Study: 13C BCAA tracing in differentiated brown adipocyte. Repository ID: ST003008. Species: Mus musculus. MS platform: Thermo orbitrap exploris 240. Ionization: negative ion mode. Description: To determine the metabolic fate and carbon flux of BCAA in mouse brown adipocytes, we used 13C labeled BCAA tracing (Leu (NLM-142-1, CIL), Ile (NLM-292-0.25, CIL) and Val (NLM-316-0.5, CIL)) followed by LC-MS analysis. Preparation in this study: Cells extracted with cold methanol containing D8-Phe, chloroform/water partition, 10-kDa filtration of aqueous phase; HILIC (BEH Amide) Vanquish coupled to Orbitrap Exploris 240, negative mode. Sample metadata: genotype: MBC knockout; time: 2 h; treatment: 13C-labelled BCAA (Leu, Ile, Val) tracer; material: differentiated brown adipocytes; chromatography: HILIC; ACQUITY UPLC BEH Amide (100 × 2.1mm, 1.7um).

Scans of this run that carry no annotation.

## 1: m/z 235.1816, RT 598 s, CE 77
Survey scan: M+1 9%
+++ (over 30%): m/z 61.9883 235.1816
++ (5 to 30%): m/z 121.0408 216.9112 78.9591 156.9442 179.1191

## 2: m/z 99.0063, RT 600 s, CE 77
+++ (over 30%): m/z 59.0139

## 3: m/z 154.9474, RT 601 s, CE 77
+++ (over 30%): m/z 154.9474 59.0138
++ (5 to 30%): m/z 76.9700 78.9591

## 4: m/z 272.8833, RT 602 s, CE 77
+++ (over 30%): m/z 116.9286 99.9258
++ (5 to 30%): m/z 272.8834

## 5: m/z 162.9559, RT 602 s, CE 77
+++ (over 30%): m/z 135.9452 118.9927
++ (5 to 30%): m/z 109.9421

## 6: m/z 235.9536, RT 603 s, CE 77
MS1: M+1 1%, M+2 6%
+++ (over 30%): m/z 61.9883
++ (5 to 30%): m/z 121.0407

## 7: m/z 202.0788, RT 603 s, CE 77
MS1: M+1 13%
+++ (over 30%): m/z 59.0139 137.9411
++ (5 to 30%): m/z 110.9462 95.0707 48.9578 97.8561

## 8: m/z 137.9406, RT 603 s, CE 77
+++ (over 30%): m/z 111.9375 137.9406

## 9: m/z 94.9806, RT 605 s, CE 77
+++ (over 30%): m/z 76.9701 94.9806

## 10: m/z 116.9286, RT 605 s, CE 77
+++ (over 30%): m/z 116.9287 99.9258
++ (5 to 30%): m/z 59.0139
+ (up to 5%): m/z 90.0265

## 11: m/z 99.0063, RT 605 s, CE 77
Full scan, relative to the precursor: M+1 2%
+++ (over 30%): m/z 59.0139

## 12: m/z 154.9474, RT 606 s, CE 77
+++ (over 30%): m/z 154.9474 59.0138
++ (5 to 30%): m/z 76.9700 78.9590

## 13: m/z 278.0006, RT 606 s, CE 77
+++ (over 30%): m/z 61.9883
++ (5 to 30%): m/z 259.9211 177.9290 260.9175
+ (up to 5%): m/z 78.9593 241.9107 215.9147 133.0088

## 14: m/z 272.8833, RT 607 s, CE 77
+++ (over 30%): m/z 116.9286 99.9258
++ (5 to 30%): m/z 272.8832

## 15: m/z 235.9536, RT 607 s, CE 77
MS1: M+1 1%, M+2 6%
+++ (over 30%): m/z 61.9883

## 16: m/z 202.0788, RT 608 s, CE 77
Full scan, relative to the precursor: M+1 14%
+++ (over 30%): m/z 137.9406 59.0140 156.9268 138.9029 54.9611 66.9864 178.0339 89.9984

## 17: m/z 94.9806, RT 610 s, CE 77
+++ (over 30%): m/z 76.9701 94.9806

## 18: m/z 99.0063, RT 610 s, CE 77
+++ (over 30%): m/z 59.0138

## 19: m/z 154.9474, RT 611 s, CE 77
+++ (over 30%): m/z 59.0138 154.9474
++ (5 to 30%): m/z 76.9700 78.9591

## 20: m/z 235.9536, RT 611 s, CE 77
+++ (over 30%): m/z 61.9883

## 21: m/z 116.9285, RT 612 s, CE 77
+++ (over 30%): m/z 116.9287
++ (5 to 30%): m/z 99.9259
+ (up to 5%): m/z 59.0139

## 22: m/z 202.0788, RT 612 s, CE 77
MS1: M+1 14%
+++ (over 30%): m/z 137.9410 76.0294 133.9975 75.9861 172.1556

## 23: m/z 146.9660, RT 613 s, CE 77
+++ (over 30%): m/z 61.9883
+ (up to 5%): m/z 45.9935

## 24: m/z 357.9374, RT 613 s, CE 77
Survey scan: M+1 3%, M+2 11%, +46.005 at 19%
+++ (over 30%): m/z 61.9883
++ (5 to 30%): m/z 276.9320 258.9218
+ (up to 5%): m/z 274.8810

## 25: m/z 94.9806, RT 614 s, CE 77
+++ (over 30%): m/z 76.9700 94.9806

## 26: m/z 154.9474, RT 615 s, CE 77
+++ (over 30%): m/z 59.0138 154.9474
++ (5 to 30%): m/z 76.9701 78.9590

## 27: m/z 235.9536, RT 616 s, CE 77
+++ (over 30%): m/z 61.9883

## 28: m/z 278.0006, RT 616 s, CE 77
+++ (over 30%): m/z 61.9883
++ (5 to 30%): m/z 259.9210 215.9142 58.0557 78.9592

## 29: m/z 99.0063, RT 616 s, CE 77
+++ (over 30%): m/z 59.0138
++ (5 to 30%): m/z 42.0033 72.8934

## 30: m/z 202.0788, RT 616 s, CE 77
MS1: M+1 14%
+++ (over 30%): m/z 137.9408 56.9547 83.0310 157.0128

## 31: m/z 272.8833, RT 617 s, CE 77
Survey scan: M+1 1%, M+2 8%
+++ (over 30%): m/z 116.9286 99.9258
++ (5 to 30%): m/z 272.8831

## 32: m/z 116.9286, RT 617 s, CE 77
+++ (over 30%): m/z 116.9286 99.9258
+ (up to 5%): m/z 59.0138 100.9263 73.0293

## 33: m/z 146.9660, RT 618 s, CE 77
+++ (over 30%): m/z 61.9884

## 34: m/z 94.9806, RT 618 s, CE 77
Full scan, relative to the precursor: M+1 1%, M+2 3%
+++ (over 30%): m/z 76.9700 94.9805

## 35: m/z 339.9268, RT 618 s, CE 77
+++ (over 30%): m/z 61.9883

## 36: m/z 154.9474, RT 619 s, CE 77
+++ (over 30%): m/z 59.0138 154.9474
++ (5 to 30%): m/z 76.9700 78.9590

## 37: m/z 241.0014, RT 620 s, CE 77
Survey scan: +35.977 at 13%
+++ (over 30%): m/z 241.0018 146.9947 85.9927 235.1359

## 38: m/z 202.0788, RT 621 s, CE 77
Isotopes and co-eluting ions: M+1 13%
+++ (over 30%): m/z 137.9408 113.1143 172.9467
++ (5 to 30%): m/z 57.0480

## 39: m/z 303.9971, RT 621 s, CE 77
+++ (over 30%): m/z 61.9884
++ (5 to 30%): m/z 240.0050
+ (up to 5%): m/z 149.9135 109.8893 106.0951 183.9142 50.0140

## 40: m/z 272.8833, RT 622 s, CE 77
+++ (over 30%): m/z 116.9286 99.9258
++ (5 to 30%): m/z 272.8834
+ (up to 5%): m/z 254.8720

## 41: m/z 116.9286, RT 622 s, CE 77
+++ (over 30%): m/z 116.9286
++ (5 to 30%): m/z 99.9258
+ (up to 5%): m/z 59.0139

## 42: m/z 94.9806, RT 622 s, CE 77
+++ (over 30%): m/z 76.9701 94.9806
+ (up to 5%): m/z 75.9622

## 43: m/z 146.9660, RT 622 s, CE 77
+++ (over 30%): m/z 61.9884

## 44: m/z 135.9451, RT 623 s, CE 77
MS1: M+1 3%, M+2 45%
+++ (over 30%): m/z 109.9421 135.9452
++ (5 to 30%): m/z 108.0456

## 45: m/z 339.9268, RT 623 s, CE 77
+++ (over 30%): m/z 61.9883

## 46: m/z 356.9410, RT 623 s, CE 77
+++ (over 30%): m/z 61.9883
++ (5 to 30%): m/z 276.9320
+ (up to 5%): m/z 258.9209

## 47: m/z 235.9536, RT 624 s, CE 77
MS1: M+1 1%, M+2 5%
+++ (over 30%): m/z 61.9883
+ (up to 5%): m/z 121.0410

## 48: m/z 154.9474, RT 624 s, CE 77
+++ (over 30%): m/z 59.0139 154.9475
++ (5 to 30%): m/z 76.9701

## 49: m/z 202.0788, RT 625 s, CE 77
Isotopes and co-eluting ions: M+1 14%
+++ (over 30%): m/z 137.9406 75.8945 83.0478 108.8559 119.8432

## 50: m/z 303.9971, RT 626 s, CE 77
+++ (over 30%): m/z 61.9883

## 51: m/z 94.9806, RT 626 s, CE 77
+++ (over 30%): m/z 76.9700 94.9806

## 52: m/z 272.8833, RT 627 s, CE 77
+++ (over 30%): m/z 116.9286 99.9258
++ (5 to 30%): m/z 272.8833
+ (up to 5%): m/z 254.8723

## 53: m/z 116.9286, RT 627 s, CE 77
+++ (over 30%): m/z 116.9287 99.9258

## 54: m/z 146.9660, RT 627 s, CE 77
+++ (over 30%): m/z 61.9884

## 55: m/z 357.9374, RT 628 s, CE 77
+++ (over 30%): m/z 61.9884
++ (5 to 30%): m/z 276.9319

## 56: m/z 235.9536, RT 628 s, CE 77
+++ (over 30%): m/z 61.9884
++ (5 to 30%): m/z 121.0410
+ (up to 5%): m/z 116.9288

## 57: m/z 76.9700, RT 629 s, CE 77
+++ (over 30%): m/z 76.9701
++ (5 to 30%): m/z 59.9673

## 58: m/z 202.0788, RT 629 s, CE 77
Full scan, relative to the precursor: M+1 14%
+++ (over 30%): m/z 137.9407 61.9884 179.6490 70.2079 46.5510 188.3981 79.1925 137.5658 157.1309

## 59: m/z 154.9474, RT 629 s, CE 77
+++ (over 30%): m/z 59.0139 154.9474
++ (5 to 30%): m/z 76.9701

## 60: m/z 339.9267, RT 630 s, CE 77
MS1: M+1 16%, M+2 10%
+++ (over 30%): m/z 61.9884
